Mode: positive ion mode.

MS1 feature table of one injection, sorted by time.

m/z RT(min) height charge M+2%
512.308 6.60 1.8e4 2 -
461.230 6.60 8.5e3 - -
448.316 6.61 4.5e3 - -
482.233 6.61 1.9e4 - -
501.231 6.61 6.9e3 - -
365.302 6.61 5.4e3 - -
292.300 6.62 3.4e4 1 -
441.207 6.62 1.4e4 1 -
270.609 6.62 1.3e4 - -
310.310 6.62 1.2e4 1 -
965.561 6.62 1.2e4 1 21
520.233 6.62 1.1e4 1 55
565.256 6.62 9.5e3 1 -
440.408 6.62 8.9e3 1 -
578.384 6.62 7.9e3 1 -
502.764 6.62 6.4e3 - -
390.278 6.62 6.2e3 - -
244.648 6.62 4.7e3 - -
532.382 6.62 3.0e4 - -
243.644 6.62 2.0e4 2 -
443.247 6.62 2.0e4 - -
505.318 6.62 1.0e4 2 -
446.301 6.62 1.0e4 - -
465.921 6.62 6.8e3 - -
556.396 6.62 6.4e3 1 -
525.307 6.63 1.9e4 - -
780.540 6.63 7.4e3 - -
273.159 6.63 5.3e3 - -
265.676 6.63 4.2e3 - -
547.346 6.63 3.8e3 - -
528.338 6.63 2.4e4 1 -
508.608 6.63 9.8e3 - -
592.329 6.63 4.9e3 1 -
809.584 6.63 4.3e3 - -
485.278 6.64 1.4e4 2 -
525.818 6.64 7.9e3 2 -
548.608 6.64 3.0e4 - -
586.326 6.64 1.5e4 1 11
632.323 6.64 1.1e4 1 -
570.598 6.64 8.9e3 - -
655.329 6.64 8.3e3 1 -
335.638 6.64 4.9e3 - -
969.560 6.64 4.0e3 - -
285.674 6.65 8.0e3 - -
504.252 6.65 6.9e3 - -
253.633 6.65 3.4e4 2 -
468.531 6.65 2.6e4 - -
463.213 6.65 1.5e4 - -
368.352 6.65 9.0e3 - -
123.040 6.66 7.9e3 - -
736.481 6.66 7.3e3 1 -
262.637 6.66 5.7e3 - -
617.312 6.67 7.7e3 - -
375.249 6.67 6.7e3 - -
473.263 6.67 1.1e4 1 -
736.486 6.67 7.3e3 1 -
275.668 6.67 5.6e3 - -
532.576 6.67 4.4e3 - -
255.942 6.67 4.3e3 - -
594.306 6.68 1.9e4 1 7
283.661 6.68 1.1e4 - -
316.631 6.68 7.9e3 2 -
510.766 6.68 6.7e3 - -
492.346 6.68 6.5e3 - -
611.299 6.68 5.5e3 - -
598.386 6.68 4.4e3 1 -
506.808 6.69 5.5e3 - -
360.362 6.69 4.5e3 - -
506.324 6.70 2.4e4 - -
349.295 6.70 2.1e4 - -
692.458 6.70 6.8e3 1 -
722.504 6.70 5.0e3 1 -
350.325 6.71 2.9e4 1 -
151.096 6.71 9.5e3 - -
343.224 6.71 6.4e3 1 -
394.350 6.71 5.2e3 1 -
150.100 6.72 4.3e3 - -
82.014 6.72 3.8e3 - -
464.703 6.72 2.7e4 1 -
228.233 6.72 1.6e4 - -
483.289 6.72 1.2e4 2 -
464.817 6.72 1.0e4 1 -
465.537 6.72 8.8e3 - -
446.304 6.72 5.4e3 - -
273.663 6.73 1.1e4 - -
490.264 6.73 8.9e3 1 -
678.476 6.73 6.5e3 1 -
648.434 6.73 6.5e3 1 -
270.605 6.73 6.3e3 - -
245.635 6.74 2.2e4 2 -
452.530 6.74 1.2e4 - -
447.218 6.74 9.8e3 - -
477.289 6.74 5.9e3 2 -
272.656 6.74 3.9e3 - -
474.295 6.74 2.0e4 1 -
426.356 6.74 9.6e3 - -
496.346 6.74 6.5e3 - -
61.007 6.74 6.0e3 - -
507.364 6.74 5.5e3 - -
280.300 6.74 5.0e3 - -
369.351 6.74 4.4e3 - -
634.452 6.75 8.3e3 1 -
343.286 6.75 3.9e3 - -
158.027 6.75 2.3e4 - -
489.361 6.75 5.8e3 - -
229.139 6.76 4.2e3 - -
590.426 6.76 9.8e3 1 -
761.587 6.77 1.7e4 - -
604.408 6.77 5.6e3 - -
494.329 6.77 3.4e4 1 17
81.520 6.78 1.9e4 - -
255.942 6.78 5.0e3 - -
413.272 6.78 4.0e3 - -
516.309 6.78 4.0e3 - -
184.001 6.78 6.5e3 - -
546.400 6.79 8.6e3 1 -
677.338 6.79 4.8e3 1 -
512.308 6.79 1.6e4 1 -
558.352 6.79 1.3e4 - -
485.234 6.79 7.6e3 - -
559.363 6.79 3.8e3 - -
537.368 6.80 1.8e4 - -
142.976 6.80 1.6e4 - -
110.008 6.80 1.0e4 - -
534.390 6.80 9.2e3 1 -
533.387 6.80 8.9e3 - -
112.977 6.80 8.5e3 - -
167.012 6.80 7.5e3 - -
128.018 6.80 5.2e3 - -
528.276 6.80 5.1e3 1 -
507.327 6.80 4.6e3 - -
371.765 6.80 4.2e3 - -
287.662 6.80 1.1e4 - -
143.995 6.80 9.4e3 - -
264.644 6.80 8.4e3 2 -
560.381 6.80 5.4e3 1 -
255.945 6.80 5.3e3 - -
217.104 6.80 5.3e3 - -
502.374 6.81 5.6e3 - -
577.519 6.81 3.9e3 - -
413.266 6.81 3.9e3 - -
125.087 6.81 6.3e3 - -
185.114 6.81 6.2e3 - -
239.966 6.81 4.2e3 - -
301.074 6.81 4.2e3 - -
341.665 6.81 4.1e3 2 -
644.377 6.82 1.6e4 1 -
115.963 6.82 6.9e3 - -
375.250 6.83 4.7e3 - -
419.274 6.83 4.6e3 1 -
360.364 6.83 2.7e4 1 3
507.268 6.84 7.5e3 - -
523.232 6.84 6.8e3 - -
463.301 6.84 4.1e3 - -
537.349 6.84 9.3e3 - -
246.643 6.84 4.9e3 - -
343.285 6.84 4.3e3 - -
313.272 6.85 1.1e4 - -
452.697 6.85 7.1e3 - -
625.399 6.85 5.1e3 - -
431.251 6.85 4.5e3 - -
508.237 6.85 4.3e3 1 48
488.240 6.85 4.1e3 - -
553.254 6.85 4.1e3 - -
722.518 6.85 4.0e3 1 -
471.286 6.85 3.9e3 2 -
450.356 6.85 2.7e4 1 -
428.584 6.85 2.3e4 1 -
447.218 6.85 2.0e4 1 -
280.300 6.85 1.0e4 1 -
470.233 6.85 6.1e3 - -
491.263 6.85 4.9e3 - -
574.387 6.86 2.9e4 1 -
306.670 6.86 4.7e3 2 -
596.368 6.86 1.3e4 1 -
518.357 6.86 7.6e3 1 -
324.290 6.86 5.1e3 1 -
370.269 6.86 4.7e3 - -
267.665 6.86 4.0e3 - -
496.374 6.87 2.1e4 1 -
516.347 6.87 7.6e3 1 -
324.286 6.87 5.2e3 1 -
725.556 6.87 2.4e4 1 12
494.359 6.87 1.8e4 1 -
867.542 6.87 5.6e3 - -
486.795 6.87 4.0e3 - -
566.275 6.88 7.3e3 1 -
310.310 6.88 6.3e3 1 -
588.253 6.88 4.5e3 1 -
302.614 6.88 3.8e3 - -
482.551 6.88 3.2e4 1 -
477.229 6.88 2.5e4 - -
501.298 6.88 8.3e3 2 -
538.245 6.88 7.8e3 1 34
784.578 6.88 7.6e3 1 -
461.263 6.88 4.1e3 - -
273.166 6.89 4.6e3 - -
400.269 6.89 4.1e3 - -
562.329 6.90 1.5e4 1 12
631.331 6.90 9.7e3 1 -
522.320 6.90 9.0e3 2 -
546.593 6.90 6.9e3 - -
490.328 6.90 3.0e4 1 -
608.324 6.90 1.8e4 1 -
487.278 6.90 7.2e3 - -
506.358 6.90 6.4e3 - -
450.286 6.90 4.6e3 - -
524.607 6.91 3.3e4 1 -
184.072 6.91 1.4e4 - -
323.639 6.91 6.1e3 2 -
609.323 6.91 5.0e3 - -
240.099 6.91 5.8e3 - -
290.669 6.91 5.0e3 2 -
788.618 6.92 5.7e3 - -
312.362 6.92 7.6e3 - -
614.362 6.92 5.2e3 1 -
399.769 6.93 1.2e4 - -
603.534 6.94 5.9e3 - -
217.104 6.94 5.6e3 - -
400.379 6.94 5.7e3 1 -
605.549 6.94 5.4e3 - -
234.040 6.94 4.9e3 - -
99.512 6.95 7.3e3 - -
577.520 6.95 4.2e3 - -
140.998 6.96 1.2e4 - -
625.391 6.96 5.5e3 - -
229.139 6.96 4.3e3 - -
478.330 6.96 3.2e4 1 -
184.984 6.96 7.1e3 - -
479.329 6.96 6.8e3 - -
413.268 6.96 5.1e3 1 -
400.269 6.96 4.9e3 2 -
362.237 6.96 3.8e3 - -
225.911 6.97 8.6e3 1 -
309.204 6.97 8.5e3 - -
134.116 6.97 4.9e3 - -
371.766 6.97 4.7e3 2 -
788.608 6.97 5.8e3 - -
627.534 6.97 5.6e3 1 -
574.386 6.98 8.6e3 1 -
581.365 6.98 7.7e3 1 -
548.295 6.98 5.6e3 1 -
282.635 6.98 4.8e3 - -
297.240 6.98 3.9e3 - -
125.083 6.98 7.5e3 - -
603.539 6.98 5.9e3 1 -
343.288 6.98 5.8e3 - -
428.335 6.98 3.8e3 - -
508.340 6.99 1.2e4 1 -
367.319 6.99 6.9e3 1 -
546.486 6.99 5.8e3 - -
596.368 6.99 7.0e3 - -
832.586 6.99 3.9e3 - -
808.584 7.00 3.4e4 1 44
572.368 7.00 2.5e4 - -
780.551 7.00 2.0e4 1 -
867.542 7.00 1.5e4 1 -
628.382 7.00 1.1e4 1 11
448.291 7.00 1.1e4 - -
441.188 7.00 7.4e3 - -
798.535 7.00 7.4e3 - -
480.405 7.00 7.0e3 - -
588.262 7.00 7.0e3 - -
806.563 7.00 6.3e3 1 -
754.533 7.00 6.2e3 - -
811.605 7.00 5.6e3 - -
403.233 7.00 5.4e3 - -
768.582 7.00 5.1e3 - -
620.198 7.00 5.0e3 - -
605.248 7.00 4.5e3 - -
756.541 7.00 4.4e3 - -
566.277 7.00 2.1e4 1 -
518.255 7.00 1.9e4 1 -
529.252 7.00 8.4e3 - -
588.255 7.00 7.4e3 - -
302.615 7.00 6.4e3 2 -
279.612 7.00 5.8e3 - -
329.158 7.00 5.3e3 - -
529.761 7.00 4.3e3 - -
338.342 7.01 1.0e4 - -
151.034 7.01 9.4e3 - -
269.643 7.02 2.9e4 2 -
261.650 7.02 1.7e4 - -
520.774 7.02 1.3e4 - -
512.285 7.02 9.8e3 2 -
746.598 7.02 6.0e3 1 -
367.179 7.02 5.2e3 - -
470.771 7.02 5.1e3 - -
577.246 7.02 4.3e3 - -
421.271 7.02 3.5e4 1 -
273.166 7.02 2.5e4 - -
760.929 7.02 2.1e4 2 -
940.534 7.02 1.5e4 1 23
486.777 7.02 1.3e4 - -
252.649 7.02 1.1e4 2 -
504.712 7.02 8.7e3 - -
503.291 7.02 7.4e3 - -
262.637 7.02 6.9e3 - -
501.527 7.02 6.9e3 - -
752.940 7.02 6.2e3 2 -
769.915 7.02 5.4e3 2 -
367.184 7.02 4.8e3 - -
993.601 7.02 4.7e3 2 -
579.270 7.02 4.1e3 - -
485.152 7.03 2.5e4 - -
500.244 7.03 1.6e4 - -
464.703 7.03 1.5e4 - -
290.138 7.03 1.3e4 - -
487.914 7.03 1.3e4 - -
958.541 7.03 1.1e4 1 -
341.639 7.03 9.9e3 - -
488.059 7.03 9.0e3 - -
459.219 7.03 7.6e3 1 -
963.956 7.03 7.4e3 - -
494.808 7.03 4.9e3 - -
268.626 7.03 4.7e3 - -
773.960 7.04 4.1e3 2 -
500.800 7.05 9.1e3 - -
531.309 7.05 2.3e4 2 -
527.601 7.05 1.1e4 - -
491.795 7.05 9.9e3 2 -
781.950 7.05 9.7e3 2 -
159.946 7.05 4.1e3 - -
773.969 7.05 4.0e3 2 -
184.073 7.06 2.6e4 - -
530.142 7.06 1.2e4 - -
522.556 7.06 6.7e3 - -
289.651 7.06 4.6e3 - -
532.809 7.06 4.5e3 - -
282.673 7.06 2.5e4 2 -
294.188 7.06 1.7e4 2 -
552.329 7.06 1.6e4 2 -
541.294 7.06 9.4e3 2 -
533.306 7.06 8.7e3 1 -
794.992 7.06 7.8e3 2 -
291.646 7.06 7.6e3 2 -
272.659 7.06 5.1e3 - -
442.387 7.06 4.2e3 - -
314.031 7.06 3.9e3 - -
290.663 7.07 2.9e4 - -
805.030 7.07 2.1e4 2 -
535.859 7.07 1.8e4 2 -
552.334 7.07 1.7e4 2 -
530.374 7.07 1.7e4 - -
535.358 7.07 1.4e4 1 -
311.163 7.07 9.9e3 2 -
375.215 7.07 5.3e3 3 -
289.647 7.07 4.9e3 - -
797.034 7.07 4.9e3 2 -
295.186 7.07 4.0e3 - -
554.336 7.07 8.9e3 2 -
303.192 7.07 7.5e3 2 -
839.524 7.07 5.8e3 1 -
312.159 7.07 4.8e3 2 -
546.779 7.08 2.9e4 - -
808.028 7.08 1.1e4 1 -
592.348 7.08 9.5e3 1 23
626.305 7.08 8.4e3 1 -
332.626 7.08 5.6e3 2 -
630.301 7.08 4.7e3 - -
388.203 7.08 3.9e3 2 -
323.639 7.08 1.4e4 2 -
625.313 7.08 1.2e4 - -
291.170 7.08 7.5e3 - -
614.336 7.08 7.4e3 - -
546.897 7.08 6.6e3 - -
315.650 7.08 4.8e3 2 -
630.307 7.08 4.7e3 - -
324.139 7.08 4.0e3 2 -
631.328 7.09 2.6e4 - -
646.279 7.09 1.9e4 1 16
622.384 7.09 1.2e4 1 -
355.282 7.10 2.6e4 1 -
478.327 7.10 7.6e3 1 -
724.530 7.10 4.0e3 - -
385.291 7.11 4.0e3 - -
367.320 7.13 2.0e4 1 -
273.650 7.13 1.9e4 - -
508.572 7.13 1.6e4 - -
503.245 7.13 1.1e4 - -
123.040 7.13 5.4e3 - -
297.238 7.13 4.9e3 - -
112.978 7.13 4.5e3 - -
490.329 7.13 1.9e4 1 -
475.280 7.13 1.2e4 1 -
450.297 7.13 3.8e3 - -
274.148 7.14 4.9e3 - -
425.266 7.14 2.7e4 1 -
403.283 7.14 1.5e4 1 -
657.346 7.14 5.1e3 - -
339.289 7.15 1.1e4 - -
588.343 7.15 1.1e4 1 -
513.295 7.15 8.6e3 - -
303.670 7.15 6.2e3 - -
286.681 7.15 6.2e3 2 -
221.120 7.15 5.6e3 - -
572.613 7.15 5.2e3 - -
311.255 7.15 4.7e3 - -
634.340 7.15 1.1e4 1 9
97.991 7.15 1.0e4 - -
